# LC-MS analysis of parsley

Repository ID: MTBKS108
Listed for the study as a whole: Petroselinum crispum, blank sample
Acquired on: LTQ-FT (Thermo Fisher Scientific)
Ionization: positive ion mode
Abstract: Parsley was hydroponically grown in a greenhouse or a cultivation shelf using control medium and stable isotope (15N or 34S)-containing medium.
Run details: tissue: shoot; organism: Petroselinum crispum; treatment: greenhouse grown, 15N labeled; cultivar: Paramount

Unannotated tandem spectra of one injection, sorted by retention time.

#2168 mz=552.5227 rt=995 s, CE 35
m/z,intensidad
296.7634,18
332.1512,23
357.4246,18
377.1536,48
394.9987,26
403.7767,11
417.8320,100
447.7488,48
453.9178,19
461.0110,11
479.3334,51
508.6853,60
534.3312,17
535.1235,58

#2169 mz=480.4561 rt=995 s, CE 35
m/z,intensidad
218.9438,24
247.3030,57
279.0821,38
301.2927,88
316.0878,36
317.9508,100
345.9001,26
346.7243,50
357.1145,59
359.7102,35
365.3018,39
372.2430,28
376.4311,49
383.2340,96
394.0472,33
404.3767,38
409.8416,91
413.3013,67
418.1181,16
429.2999,33
433.8998,41
462.1601,59
462.9775,56

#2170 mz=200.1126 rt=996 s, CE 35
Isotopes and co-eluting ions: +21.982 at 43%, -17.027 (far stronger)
m/z,intensidad
81.0259,4
83.0077,17
93.9753,6
97.0350,10
98.0979,5
122.0020,6
130.0627,4
151.9589,7
154.1571,15
155.9982,6
158.9215,6
163.9930,6
165.0145,7
172.1155,6
181.9064,100
182.9774,59
191.0421,15

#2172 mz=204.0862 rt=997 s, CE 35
m/z,intensidad
59.9786,70
84.9815,12
95.8843,25
113.9889,49
126.0158,63
126.8956,11
137.9279,21
143.9452,29
145.0036,52
150.0687,6
156.0211,16
158.0430,8
160.1516,6
161.0753,6
162.0636,10
163.0149,13
168.0220,100
180.9617,4
185.9730,76
187.0495,27

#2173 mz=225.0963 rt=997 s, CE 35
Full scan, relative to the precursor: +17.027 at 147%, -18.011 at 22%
m/z,intensidad
104.9775,11
109.0115,4
119.0304,4
127.0540,5
147.0812,8
164.9033,6
179.0468,19
182.9990,8
183.9579,9
189.0499,11
195.0694,4
197.1041,14
207.1176,100
208.0749,6
209.0475,41

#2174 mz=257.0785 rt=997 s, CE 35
m/z,intensidad
124.9461,100
239.0081,9

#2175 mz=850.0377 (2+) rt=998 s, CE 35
m/z,intensidad
687.9565,100

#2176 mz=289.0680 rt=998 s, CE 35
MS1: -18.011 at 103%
m/z,intensidad
124.9351,7
126.9398,23
148.9697,8
157.0869,51
162.9540,13
167.1286,5
171.1335,10
173.1190,6
177.0934,7
187.1397,9
191.2248,4
197.2335,5
199.0420,11
203.1302,5
204.9940,4
215.1614,9
224.8867,11
226.9017,13
229.0550,15
243.0923,24
245.0824,12
247.1536,10
271.0416,100
280.1107,10

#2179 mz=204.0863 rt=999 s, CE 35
m/z,intensidad
83.9182,6
84.9569,14
95.8538,16
96.9597,4
113.9641,53
125.9944,56
127.0172,10
137.9196,8
143.9272,23
145.0663,64
156.1126,33
158.0677,7
162.1158,18
162.9491,5
168.0043,100
176.0845,6
181.0509,6
186.0017,54
187.0629,20

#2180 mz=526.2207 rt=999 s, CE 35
m/z,intensidad
193.1777,21
347.2007,64
363.9481,27
384.0598,22
389.9766,21
391.9047,100
427.9543,46
438.1984,43
466.9081,48
479.6744,16

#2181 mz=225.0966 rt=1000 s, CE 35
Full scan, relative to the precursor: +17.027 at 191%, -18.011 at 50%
m/z,intensidad
86.8744,4
104.9417,9
136.8182,5
146.9471,7
165.0155,10
169.0272,5
179.0815,16
183.9706,13
189.1892,6
197.1080,10
206.9691,100
208.1347,5
209.0760,27

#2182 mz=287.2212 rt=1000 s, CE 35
m/z,intensidad
124.9655,100
203.0997,18
205.9719,4
222.9099,4
225.0190,5
241.0622,8
268.9970,20

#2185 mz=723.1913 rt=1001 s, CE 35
m/z,intensidad
321.2196,27
514.8271,100
543.1694,85
578.5224,27
589.2783,41
625.2039,88
705.2733,39

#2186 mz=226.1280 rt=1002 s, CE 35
m/z,intensidad
162.9940,8
190.8891,15
208.0047,52
208.8199,100

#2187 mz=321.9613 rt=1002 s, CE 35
m/z,intensidad
278.0121,100

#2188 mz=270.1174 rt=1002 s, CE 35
m/z,intensidad
96.8628,12
111.0835,7
119.0038,18
120.9688,6
124.8892,4
136.9124,5
145.0491,14
149.0555,6
151.0054,13
152.0050,21
152.9578,100
160.9922,6
163.1718,8
168.1765,7
186.0544,7
213.2536,6
215.0736,5
225.1203,21
228.1038,6
228.9777,20
239.8897,17
242.2961,21
252.7737,47
253.8966,4
255.1811,6

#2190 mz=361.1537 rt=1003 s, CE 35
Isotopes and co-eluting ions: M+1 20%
m/z,intensidad
162.7937,5
199.0713,15
270.8510,17
272.7188,5
276.9969,6
288.9457,12
289.8666,15
296.1554,4
307.3310,13
317.0105,18
324.2991,14
324.9014,60
325.8222,63
342.7214,100
343.9029,61

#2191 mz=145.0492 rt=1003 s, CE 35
m/z,intensidad
98.9183,25
126.8773,100

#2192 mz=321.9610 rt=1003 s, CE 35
m/z,intensidad
277.9793,100

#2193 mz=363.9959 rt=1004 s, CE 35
m/z,intensidad
164.9024,6
185.9652,8
195.2241,8
201.1133,14
211.9625,7
213.9463,4
230.1895,5
247.9045,8
272.8501,17
273.8255,18
275.2056,8
301.8977,13
304.0255,39
305.2365,6
315.3127,6
317.9522,20
318.7877,9
320.0331,100
320.9409,14
332.1353,5
345.3253,53
346.2700,21
355.3424,5

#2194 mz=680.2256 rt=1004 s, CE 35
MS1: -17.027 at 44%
m/z,intensidad
211.1156,8
254.9486,26
271.2751,20
272.9605,6
280.7695,52
286.6910,26
307.1106,31
337.7716,11
362.9360,11
365.1752,41
452.7405,14
453.7435,12
454.6920,9
460.5090,9
472.0469,39
494.6713,38
495.9841,12
498.2587,13
530.8606,10
545.8596,12
626.3938,26
644.7921,41
661.9074,10
662.6865,100

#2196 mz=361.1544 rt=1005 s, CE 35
m/z,intensidad
118.8624,5
199.1067,9
231.2416,10
244.7317,6
254.9285,5
258.8334,4
270.9297,19
289.1858,9
299.2040,4
317.0555,13
324.0187,5
324.7375,44
325.8796,100
342.2827,26
342.9241,65
343.8282,48

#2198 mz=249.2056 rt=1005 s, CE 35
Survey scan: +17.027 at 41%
m/z,intensidad
87.0255,21
100.9407,4
114.9624,29
117.0002,11
133.0078,4
151.0072,16
172.9737,100
175.0153,9
193.1164,4
202.9731,9
204.8276,4
221.0525,5
231.0670,37

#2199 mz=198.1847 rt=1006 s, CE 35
m/z,intensidad
66.9608,14
68.9938,36
70.9283,16
71.9390,19
78.9883,21
80.9757,36
82.9472,100
85.0188,7
86.0057,20
93.0050,42
95.0425,40
96.0209,8
97.0120,87
99.9583,22
107.0497,51
108.9472,9
111.0344,37
113.9660,32
121.0947,51
123.1384,7
125.0218,20
128.0525,25
135.0958,16
142.1074,10
156.0489,18
162.9951,20
179.9585,65
181.0596,10

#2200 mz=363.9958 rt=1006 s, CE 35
m/z,intensidad
119.0249,6
149.1432,9
227.9048,5
229.9124,11
233.8881,4
243.9339,13
254.1703,5
255.9488,10
273.0236,8
274.0786,20
275.8644,6
279.0904,12
300.9191,6
302.0085,19
304.0088,44
315.9929,5
318.1422,24
320.0515,100
321.2274,8
349.2279,7
355.2567,6

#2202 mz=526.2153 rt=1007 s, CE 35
m/z,intensidad
257.8645,29
301.8926,14
324.6514,17
347.2603,53
350.1358,82
352.0643,43
354.8051,16
356.0862,32
365.0141,34
381.8569,13
392.0534,100
427.1545,29
427.8687,75
481.3994,21
489.9561,44
508.0717,47

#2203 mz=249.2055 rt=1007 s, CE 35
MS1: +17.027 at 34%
m/z,intensidad
87.0123,15
100.9214,5
114.9747,31
117.0216,12
151.0458,12
173.0448,100
174.9666,7
203.0261,9
231.0824,50

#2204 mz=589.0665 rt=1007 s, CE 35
m/z,intensidad
276.9816,10
306.9142,10
336.8556,10
367.0012,22
391.0257,16
397.0723,29
408.9240,60
427.0420,100
571.0909,7

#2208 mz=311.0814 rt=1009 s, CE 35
m/z,intensidad
119.0348,4
162.8989,23
180.9352,100
234.9652,17
292.9818,13

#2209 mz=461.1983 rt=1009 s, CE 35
m/z,intensidad
191.0647,10
192.9873,100
207.0942,77
208.9714,14
210.8987,5
224.9290,13
249.1502,4
268.9695,11
280.7711,16
288.8561,7
298.6761,22
299.3204,4
369.9917,6
442.8785,4
